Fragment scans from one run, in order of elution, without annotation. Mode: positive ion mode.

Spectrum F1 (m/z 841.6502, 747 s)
467.416=530;495.468=627;773.561=543;773.664=10000;774.666=6631;775.668=1461

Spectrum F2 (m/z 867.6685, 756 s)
599.511=397;799.676=10000;800.683=4946;801.685=1244

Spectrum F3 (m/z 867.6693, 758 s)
799.679=10000;800.680=4822;801.682=1317;802.688=437

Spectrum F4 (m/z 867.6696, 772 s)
496.445=385;517.420=557;543.438=330;549.479=435;799.591=439;799.679=10000
800.685=7573;801.692=1617;802.690=302

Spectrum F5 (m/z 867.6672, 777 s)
799.681=10000;800.684=5630;801.690=1276

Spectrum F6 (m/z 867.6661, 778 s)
495.438=403;517.425=309;599.505=306;799.681=10000;800.683=5015;801.683=1102
802.677=391

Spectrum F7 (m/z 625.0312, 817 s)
477.989=472;540.006=1266;558.015=455;622.029=10000;623.032=1821

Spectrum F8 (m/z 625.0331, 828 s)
477.988=421;540.006=1105;558.016=380;622.029=10000;623.031=1738

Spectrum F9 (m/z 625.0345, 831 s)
477.989=466;540.006=1134;558.017=415;622.029=10000;623.032=1725

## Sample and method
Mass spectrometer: maXis
Method: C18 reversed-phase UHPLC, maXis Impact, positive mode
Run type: blank
Title: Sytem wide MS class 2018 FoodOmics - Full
